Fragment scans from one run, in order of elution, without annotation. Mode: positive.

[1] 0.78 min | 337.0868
275.0374 100
335.1860 82
291.1086 74
314.0156 64
335.1314 62
185.0560 56
222.1102 54
242.9914 54
294.8657 54
335.0841 54
174.9810 51
184.0964 51
201.0377 51
244.0401 51

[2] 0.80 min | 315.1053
149.0583 100
105.0318 45
150.0616 34
177.0883 34
178.0930 14
106.0356 13
295.0809 9
152.9469 8
116.9474 6
181.0796 6
203.0669 6
272.9642 6
281.0745 6
275.2519 6

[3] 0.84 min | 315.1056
149.0576 100
105.0325 36
177.0879 25
150.0623 12
178.0919 11
122.0391 5
281.0444 5
106.0381 4
107.0461 4
117.0678 4
221.0389 4
244.0433 4
109.0963 4
169.1267 4

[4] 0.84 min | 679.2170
365.1322 100
337.1017 63
366.1376 48
338.1139 8
366.1963 5
268.9616 5
309.2774 5
368.3490 5
551.1608 5
200.8856 5
592.8796 5
337.0194 4
339.1068 4
399.8693 4

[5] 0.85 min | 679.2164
365.1329 100
337.1048 77
366.1348 29
338.1036 12
367.1350 11
339.1028 10
105.0315 6
340.1070 6
452.9650 6
359.2406 6
368.1544 6
405.1264 5
449.1268 5
653.5175 5

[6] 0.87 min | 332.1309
149.0577 100
105.0316 46
150.0615 16
300.0984 4
106.0366 4
145.9355 4
231.1305 4
233.9805 4
276.0439 4
130.1624 4
227.1249 4
233.1145 4
169.0232 3
149.0866 3

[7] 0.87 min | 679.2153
365.1329 100
337.1024 62
366.1371 30
338.1035 22
368.1467 8
461.2964 7
301.0843 6
367.1424 6
163.0746 5
434.0947 5
105.0303 5
209.0514 5
345.9765 5
434.9194 5

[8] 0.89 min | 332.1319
149.0579 100
105.0323 20
150.0604 11
106.0344 4
315.1157 3
171.0609 3
108.9676 3
129.0511 3
244.1736 3
137.0538 2
133.0866 2
304.2803 2
159.0302 2
243.0751 2

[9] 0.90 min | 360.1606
163.0733 100
105.0323 43
164.0764 12
321.1074 7
165.0797 5
78.0468 3
224.0254 3
105.0661 3
316.0446 3
145.0099 3
172.0948 3
198.0411 3
273.1907 3
294.0468 3

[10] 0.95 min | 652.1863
337.1026 100
338.1065 25
339.1140 11
466.5250 6
436.0604 6
249.0348 5
257.0869 5
479.9845 5
221.0389 4
206.9010 4
307.1308 4
318.9602 4
331.2121 4
340.1326 4

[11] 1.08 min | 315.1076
149.0573 100
105.0327 55
150.0609 53
177.0885 45
106.0325 12
313.1539 11
257.0039 7
273.1644 7
213.0516 7
153.0378 6
123.0404 6
237.0835 6
281.1376 6
295.0807 6

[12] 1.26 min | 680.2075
365.1328 100
337.1012 62
366.1371 26
338.1069 8
367.1409 4
435.0435 3
139.0369 3
243.0935 3
368.1635 2
641.7382 2
373.0916 2
378.0697 2
347.0755 2
403.1476 2

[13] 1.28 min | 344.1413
163.0726 100
105.0313 37
164.0756 18
301.1048 5
106.0360 5
211.0885 4
275.8852 4
149.0598 4
165.0813 4
223.0503 4

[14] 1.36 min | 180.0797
143.1069 100
171.0842 95
141.9555 68
168.0906 57
157.9689 41
155.0383 35
172.0531 30
162.0758 29
165.0840 29
100.0352 28
97.9649 27
107.0378 26
130.0468 26
139.9575 25

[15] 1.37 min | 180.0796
141.9550 100
143.1052 91
125.0944 76
159.9683 44
118.0441 38
148.0809 38
151.0546 37
171.0840 37
107.0852 35
117.0076 35
141.0227 35
173.0429 34
97.9700 32
155.0712 32

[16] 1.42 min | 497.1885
337.1032 100
338.1027 18
339.1091 17
183.1051 7
328.9691 7
297.1336 7
142.0754 6
197.0157 6
365.1381 6
181.0502 6
356.1010 6

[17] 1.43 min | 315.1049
149.0573 100
105.0312 22
177.0894 21
150.0630 14
125.0977 4
313.0509 4
142.0136 4
208.9852 4
251.0215 4
236.0163 4
313.1177 4
115.0330 4
234.9942 3
249.2010 3

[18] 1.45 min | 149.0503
105.0311 100
132.0016 21
115.0459 14
137.0259 14
129.9765 11
132.9628 11
106.0406 10
130.9608 10
113.0606 9

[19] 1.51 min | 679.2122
365.1315 100
337.1029 44
366.1375 25
338.1047 11
367.1367 5
506.7387 3
629.5681 3
243.0981 3
234.0534 3
376.1163 3
435.2178 3
524.9629 3
589.5485 3
633.0349 3

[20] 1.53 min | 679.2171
365.1345 100
337.1018 73
366.1397 24
338.1087 14
183.0539 6
396.3148 6
285.0682 6
365.8824 5
572.0793 5
164.0725 5
105.0325 5
265.0501 5
308.9452 5
185.1175 4

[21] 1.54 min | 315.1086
149.0583 100
105.0318 29
150.0626 18
177.0874 17
151.0602 7
313.1659 7
178.0990 5
295.0807 4
200.9785 4
105.0009 4
255.0602 4
106.0338 4
293.9002 4
157.0158 3

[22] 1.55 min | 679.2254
365.1335 100
337.1013 49
366.1376 35
338.1093 14
339.1141 8
367.1347 7
365.9603 6
341.2298 5
337.1617 5
535.4510 5
560.5211 5
615.9491 5
149.0599 4
147.0761 4

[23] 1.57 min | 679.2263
365.1317 100
337.1028 78
366.1357 34
338.1042 14
367.1380 11
660.5295 7
398.8520 7
311.0000 7
229.9140 7
367.1692 7
384.0878 6
455.9911 6
319.0560 6
412.9026 6

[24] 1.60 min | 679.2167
365.1327 100
337.1021 39
366.1379 18
338.1074 10
383.1023 4
367.1359 3
679.2236 3
339.1116 3
598.1435 3
221.0359 3
396.0655 2
397.1266 2
464.0289 2
314.9498 2

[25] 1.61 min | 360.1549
163.0731 100
105.0307 39
164.0778 20
199.0570 14
155.0680 12
156.0779 7
200.1507 6
325.1970 6
95.0462 5
114.9499 5
125.0219 5
136.1012 5
171.0661 5
204.0766 5

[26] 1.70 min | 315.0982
149.0579 100
105.0316 29
313.1613 20
150.0630 16
177.0895 13
106.0332 8
214.0801 5
262.1803 5
255.2220 4
131.9628 4
230.8856 4
269.9503 4
277.1779 4
185.9867 4

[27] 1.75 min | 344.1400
163.0730 100
105.0325 32
164.0775 19
106.0339 13
107.0357 6
217.0692 5
143.0128 5
327.0388 5
333.0526 5
299.0869 5
307.2116 5
303.2822 4
230.8886 4
286.9915 4

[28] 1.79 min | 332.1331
149.0578 100
105.0322 31
150.0604 19
146.0195 7
106.0362 5
133.0888 5
191.1081 5
290.9897 5
277.1851 4

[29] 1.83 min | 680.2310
365.1329 100
337.1025 58
338.1065 17
366.1343 16
237.9660 4
367.1357 4
506.6715 4
519.2887 4
200.0663 4
223.0563 4
213.0922 4
328.7056 4
384.1167 4
449.0886 4

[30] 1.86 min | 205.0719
105.0316 100
147.0386 78
148.0414 47
128.0795 39
183.0512 37
166.0356 35
185.9868 35
160.9867 33
162.0100 33
97.9699 32
138.0401 32
139.0605 32
189.0988 32
140.1081 31

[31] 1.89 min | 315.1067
149.0582 100
105.0315 62
177.0902 31
150.0619 13
153.0944 10
313.1598 10
107.0378 8
197.1273 7
151.0594 6
197.0101 6
281.1043 6
106.0338 6
110.9502 6
214.1427 6

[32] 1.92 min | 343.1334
163.0728 100
105.0307 47
164.0754 11
106.0374 6
341.2077 5
231.1184 5
291.1255 5
180.9939 4
189.0469 4
209.0514 4
233.0447 4
273.9635 4
298.1350 4
227.0829 4

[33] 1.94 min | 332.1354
149.0575 100
105.0319 35
150.0627 15
106.0331 11
151.0667 10
199.0932 8
148.9555 7
223.0711 6
244.0679 6
210.8951 6
282.8804 6
315.1403 6
151.0984 5
244.0244 5

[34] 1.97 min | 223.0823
95.0830 100
159.9681 96
105.0328 82
207.0951 76
194.0464 71
217.0809 64
221.0830 62
202.1046 58
111.0549 56
118.9661 56
143.9296 56
155.9736 53
204.0851 53
197.0434 51

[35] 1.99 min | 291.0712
139.0378 100
123.0421 45
165.0526 35
207.0637 18
147.0446 11
273.0691 9
161.0598 8
166.0527 8
163.0338 7
123.0779 5
201.1097 5
249.0747 5
140.0406 5
124.0459 4

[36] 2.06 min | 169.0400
141.0527 100
109.0264 26
126.0290 16
125.0585 12
111.0050 11
142.0549 11
111.0404 9
109.0630 8
154.0272 8
153.0910 6
152.1079 6
151.0406 6
110.9765 5
114.0627 4

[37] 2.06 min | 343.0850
163.0732 100
105.0318 38
181.0469 23
341.1559 13
325.0879 10
164.0725 10
193.0495 9
325.1539 8
223.0575 6
199.1758 6
214.0831 6
338.8064 6
145.0960 5
177.0516 5

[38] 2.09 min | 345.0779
163.0733 100
105.0314 47
164.0782 21
193.0466 13
123.0442 12
106.0384 12
327.0859 10
194.0455 9
181.0482 7
254.0958 7
165.0511 7
209.1031 7
124.0437 7
119.0474 6

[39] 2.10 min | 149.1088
105.0309 100
117.0893 40
132.0016 20
118.0442 15
147.0857 14
132.1067 12
147.0337 12
149.1103 12
88.9786 11
118.0269 11
131.1049 11
131.9719 11
110.0077 11
119.0477 10

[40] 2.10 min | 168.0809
149.1150 100
131.1042 33
117.0896 22
150.1183 19
112.0437 11
111.0067 10
126.0289 10
121.0511 8
109.0617 6
147.0306 6
141.0691 6
105.0356 5
139.0558 5
152.0764 4

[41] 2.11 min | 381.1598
233.0679 100
251.0765 41
171.1012 17
187.0620 11
379.1304 10
336.1776 10
211.0905 9
159.0828 8
149.0113 7
163.0238 7
247.0995 7
223.0860 7
268.0558 7
189.0975 6

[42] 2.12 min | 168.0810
149.1156 100
150.1174 23
131.1063 22
117.0899 13
121.0658 6
141.0652 6
149.0802 6
132.0633 5
147.0520 5
112.0445 5
112.0729 5
126.9726 5
123.0455 5
148.0736 5

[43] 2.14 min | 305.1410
137.0578 100
138.0613 41
122.0346 23
253.0859 10
285.1100 9
142.9748 8
155.0308 8
215.0674 7
271.0883 7
127.0577 7
235.0856 7
105.0315 6
154.0750 6
181.0687 6

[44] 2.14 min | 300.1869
137.0587 100
177.0894 31
122.0339 24
283.1726 13
105.0334 13
153.0713 11
94.0417 11
253.0795 10
257.2435 9
149.0599 7
178.0370 6
273.1143 6
167.0387 6
187.1844 6

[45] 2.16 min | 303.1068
137.0581 100
138.0605 15
122.0348 13
152.0592 10
94.0406 7
241.0827 6
197.0586 5
213.0882 5
273.1074 4
123.0364 4
153.0668 4
181.0617 3
185.0552 3
149.0563 3

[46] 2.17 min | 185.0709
153.0527 100
154.0597 51
125.0581 40
170.0552 12
110.0360 9
155.0665 6
111.0427 6
127.0376 4
141.9550 4
171.0615 4
95.0091 3
113.9629 3
139.0359 3
139.0721 3

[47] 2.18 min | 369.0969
367.1387 100
366.1316 81
286.0759 76
223.0895 71
153.0500 62
141.0556 48
110.9815 45
185.0984 45
294.0710 45
225.2201 40
123.0778 38
154.0625 38
325.0533 36
136.0361 34

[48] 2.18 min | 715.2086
369.1135 100
366.1360 18
370.1186 18
185.0756 10
181.0472 9
365.1371 9
186.0802 9
539.6637 7
105.0334 6
212.0630 6
301.1184 6
366.1068 6
369.0663 5
153.0493 5

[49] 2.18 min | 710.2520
365.1345 100
185.0784 44
366.1372 39
347.1301 22
369.1096 22
153.0529 11
186.0807 8
366.1029 7
367.1392 7
395.1196 6
125.0630 6
211.0654 6
364.1139 6
557.1085 5

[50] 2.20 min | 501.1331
395.4523 100
285.9214 97
125.0590 93
351.1134 93
166.0662 90
197.0183 90
285.1606 86
300.1189 86
140.0421 79
304.0825 79
337.0969 79
158.8872 76
364.1216 76
290.1425 72

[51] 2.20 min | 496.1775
185.0785 100
153.0543 44
347.1259 24
170.0534 22
125.0577 21
187.0838 13
263.0920 13
259.0733 12
154.0609 11
348.1379 11
186.0800 10
124.0348 9
337.1082 9
217.0663 9

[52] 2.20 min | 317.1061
149.0576 100
105.0331 41
150.0625 30
171.0947 25
264.0937 20
263.0929 16
281.0956 15
177.0894 14
170.0612 10
259.1130 10
147.0423 9
178.0582 9
259.0637 9
221.0417 9

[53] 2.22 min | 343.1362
163.0741 100
105.0322 41
164.0773 16
193.0535 7
185.0796 6
230.0888 6
253.0162 6
249.0817 6
306.0376 6
111.0801 6
171.1014 6
116.0738 5
137.8346 5
255.0950 5

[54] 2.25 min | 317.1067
209.0782 100
197.0788 84
194.0549 76
263.0891 62
149.0575 55
227.0895 49
281.0997 46
251.0902 30
167.0671 28
182.0551 19
185.0786 19
105.0314 18
223.0942 16
163.0352 16

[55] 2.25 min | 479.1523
227.0903 100
209.0784 96
185.0786 76
281.0996 75
194.0554 29
251.0902 29
133.0472 29
197.0782 27
299.1105 27
182.0557 25
263.0885 18
311.1095 17
178.0602 16
317.1211 15

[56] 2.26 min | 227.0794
167.0678 100
209.0780 48
178.0611 40
195.0639 35
210.0798 26
105.0309 25
196.0681 23
181.0870 22
149.0604 17
108.0542 16
121.0280 16
168.0719 15
163.0369 15
135.0415 13

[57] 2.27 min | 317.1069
149.0580 100
209.0787 99
197.0790 80
194.0557 73
227.0888 51
263.0901 46
281.0999 42
251.0896 35
105.0321 20
182.0557 19
167.0685 15
235.0958 15
219.0973 15
185.0793 15

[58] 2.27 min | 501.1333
498.1498 100
185.0788 40
338.1003 26
201.0037 25
211.0596 23
153.0513 21
278.0790 20
125.0590 19
499.1424 19
259.0605 19
128.9878 18
280.0684 18
154.0650 17
182.0573 17

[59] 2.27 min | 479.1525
281.0987 100
227.0880 93
209.0796 88
185.0788 60
182.0560 38
167.0668 37
133.0462 35
197.0784 31
194.0554 29
263.0893 28
311.1103 24
317.1149 23
299.1116 20
179.0324 19

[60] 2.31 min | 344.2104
163.0732 100
105.0310 54
164.0756 22
327.1983 11
106.0351 9
222.1367 7
290.0950 7
123.0470 7
271.0968 7
175.0703 6
181.1543 6
195.0252 6
182.9704 6
221.0535 6

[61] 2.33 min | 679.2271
365.1321 100
337.1024 65
366.1362 23
291.0846 15
338.1047 9
139.0403 8
409.1815 6
121.0548 5
481.0562 5
225.1444 5
336.9607 5
339.2199 5
359.9037 5
397.1343 5

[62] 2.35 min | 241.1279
239.0876 100
105.0305 50
177.9787 48
205.0849 45
115.0373 42
165.0864 42
106.0343 39
239.1666 39
148.1171 38
223.1074 38
135.1096 36
161.1002 36
149.0259 35
181.1169 35

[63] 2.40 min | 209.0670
123.0803 100
207.0972 79
149.0949 58
149.0600 52
207.1344 40
95.0842 39
151.1130 37
189.1269 37
135.1125 36
185.0714 32
165.0905 31
167.1013 28
112.0754 27
169.1274 27

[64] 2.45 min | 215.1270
155.1044 100
154.1208 26
95.0857 12
197.1241 9
180.1096 9
109.1017 8
99.0506 7
136.0316 7
167.0644 7
188.1540 7
167.0361 6
194.9476 5
204.0198 5
125.9843 5

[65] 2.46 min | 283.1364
281.1345 100
95.0849 35
265.1356 35
171.1155 33
151.0056 30
209.1106 30
211.0857 29
235.0937 29
121.0986 28
161.0220 28
103.0300 27
215.1986 27
235.1466 27
265.2119 27

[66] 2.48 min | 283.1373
251.0812 100
281.1351 56
227.0754 40
247.1322 35
265.1398 32
260.0862 29
247.2410 24
236.0774 17
242.0748 17
228.0696 16
266.1477 16
171.0505 16
212.0655 16
261.0933 16

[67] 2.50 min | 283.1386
281.1328 100
265.1409 62
207.1019 31
163.1076 29
263.1313 23
197.1188 23
185.0796 21
251.0768 20
245.0847 20
182.0975 18
155.0662 18
227.0739 18
97.0629 17
143.1056 17

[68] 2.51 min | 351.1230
304.0930 100
192.0713 84
307.1342 84
193.0618 81
103.0764 75
247.0213 75
97.9679 72
153.1239 72
123.0493 69
184.0451 69
329.1780 69
349.1919 69
166.1175 66
180.1096 66

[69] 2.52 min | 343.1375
105.0319 100
163.0726 89
164.0750 19
106.0315 13
341.1489 12
256.1090 10
206.0753 10
107.0449 9
263.0728 9
287.1465 8
165.0793 8
341.1909 8
129.0511 7
193.0866 7

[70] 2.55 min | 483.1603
315.1197 100
137.0570 86
297.1132 35
435.1761 33
210.0643 27
341.1326 27
337.1024 26
379.1334 24
265.0842 23
305.0817 23
283.0929 22
163.0745 22
105.0298 21
240.1268 21

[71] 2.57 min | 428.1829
104.1050 100
184.0703 55
425.2025 27
227.1278 22
410.1856 22
124.9965 19
175.0947 18
119.0486 18
296.0581 18
310.1204 18
417.2242 18
176.0477 17
239.1216 17
112.9908 16

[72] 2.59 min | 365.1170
234.1199 100
235.1237 22
149.0562 18
181.0499 14
282.9886 12
183.0654 11
166.8922 9
263.0920 9
279.0379 9
273.1083 9
194.1461 8
195.0919 8
223.0799 8
159.0325 8

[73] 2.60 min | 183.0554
123.0426 100
155.0696 47
140.0445 42
95.0473 18
153.0515 15
170.0556 15
156.0720 10
124.0455 7
154.0590 7
181.0457 5
147.0278 5
97.0262 5
151.0657 4
152.0424 4

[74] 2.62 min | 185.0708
153.0531 100
170.0548 72
154.0595 50
123.0428 24
125.0586 23
171.0573 17
123.0778 12
169.0463 11
124.9909 10
112.0149 9
95.0105 9
155.0665 9
141.9584 8
139.0345 8

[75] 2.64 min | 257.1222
173.1605 100
239.1633 100
255.1085 80
239.1204 77
111.0779 74
153.1361 74
173.9200 74
223.0963 74
137.0561 71
224.0967 71
245.0628 71
252.7221 71
169.0929 69
201.1080 69

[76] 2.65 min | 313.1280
149.0587 100
105.0319 27
116.0631 10
150.0584 10
279.1422 9
177.0919 8
150.0981 7
146.0603 7
154.0330 7
281.1327 7
161.0623 6
196.0929 6
209.1137 6
216.0914 6

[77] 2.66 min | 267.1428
249.1100 100
265.1374 52
207.0945 37
173.0559 27
250.1118 20
204.0710 20
145.0616 20
208.1013 18
115.0529 14
219.0930 13
129.0571 13
149.0962 12
159.0752 12
249.1426 11

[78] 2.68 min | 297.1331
279.1349 100
211.0726 90
105.0320 39
237.0886 34
280.1392 32
107.0468 29
225.0886 27
131.0465 22
241.0833 20
199.0723 20
257.2474 19
177.0894 18
253.1262 17
212.0791 17

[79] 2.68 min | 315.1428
279.1349 100
149.0582 40
211.0722 38
225.0873 18
280.1384 16
105.0317 15
297.1457 14
241.0837 11
199.0735 10
212.0764 9
131.0472 9
115.0527 9
237.0896 8
150.0603 7

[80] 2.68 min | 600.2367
249.1101 100
267.1204 74
187.0745 17
250.1120 15
268.1233 14
251.1217 12
159.0797 9
283.1494 8
219.0984 8
144.0519 7
171.0790 7
403.0915 6
231.0998 6
365.1293 6

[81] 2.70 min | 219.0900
189.0880 100
201.0892 56
129.0551 38
115.0513 25
191.1026 25
174.0652 24
131.0834 23
159.0782 23
217.1072 22
131.0469 18
190.0890 17
157.0655 15
116.0581 15
128.0578 14

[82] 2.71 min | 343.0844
163.0735 100
105.0320 51
181.0448 34
164.0753 15
106.0340 14
182.0514 14
325.0876 10
341.1533 10
124.0525 9
169.0567 9
324.1350 8
257.0814 8
193.0423 7
289.1409 7

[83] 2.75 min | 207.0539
175.0377 100
147.0417 50
119.0473 38
176.0386 18
192.0404 14
193.0461 9
148.0459 8
157.0374 7
179.0683 7
120.0513 7
91.0528 7
149.0232 6
191.1410 6
149.0938 5

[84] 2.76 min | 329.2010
149.0571 100
327.2113 24
155.1060 18
105.0310 17
157.1053 12
116.0692 11
286.2811 11
137.0537 9
327.1727 9
120.0463 9
267.2247 9
312.1838 9
294.1844 8
311.1973 8

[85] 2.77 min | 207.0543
175.0369 100
147.0413 37
119.0470 37
176.0399 17
192.0397 15
105.0312 6
179.0696 6
157.0364 5
149.0210 5
107.0484 4
91.0523 4
121.0268 3
177.0436 3
148.0464 3

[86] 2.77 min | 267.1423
265.1364 100
265.1031 74
249.1454 27
205.0803 18
175.0372 17
102.0455 16
202.1328 16
154.0773 15
163.1125 15
187.0728 15
117.0719 14
191.0585 14
194.1073 14
207.0654 14

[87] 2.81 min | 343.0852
181.0476 100
163.0734 39
325.0896 16
182.0503 14
199.0576 13
105.0318 11
164.0785 6
97.0270 4
155.0691 4
110.0341 3
127.0358 3
140.0452 3
326.0915 3
327.0849 3

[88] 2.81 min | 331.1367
149.0568 100
105.0314 27
151.0732 20
287.1230 20
150.0609 15
210.0690 15
163.0721 14
137.0587 13
181.0659 10
285.1091 9
182.0742 8
189.0896 8
237.0911 8
253.0782 8

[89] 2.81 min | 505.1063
502.1201 100
181.0463 76
432.0958 42
291.0303 34
292.0487 29
214.0160 28
399.0502 28
405.1077 27
220.0672 26
101.0218 25
183.0833 25
195.1779 25
138.0540 24
183.9964 23

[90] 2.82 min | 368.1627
236.1375 100
366.1355 58
218.1280 33
148.0486 20
237.1375 18
365.1334 18
181.0499 14
209.1633 6
305.2206 6
153.0943 6
214.0189 6
121.0599 6
130.9734 6
186.0707 6

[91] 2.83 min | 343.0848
181.0480 100
163.0736 61
325.0879 24
105.0316 13
164.0767 12
199.0572 11
182.0505 7
326.0889 6
155.0681 5
183.0540 5
109.0263 4
110.0348 4
200.0628 4
138.0307 4

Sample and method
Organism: Homo sapiens
Instrument: maXis
Study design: Skin swabs from two human subjects were collected over a grid of body sites and time points to map molecules across the skin surface. Beauty products, chemical standards, cosmetic ingredients, human cells and microbe extracts were run as references for molecular networking.
This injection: material: skin swab
Title: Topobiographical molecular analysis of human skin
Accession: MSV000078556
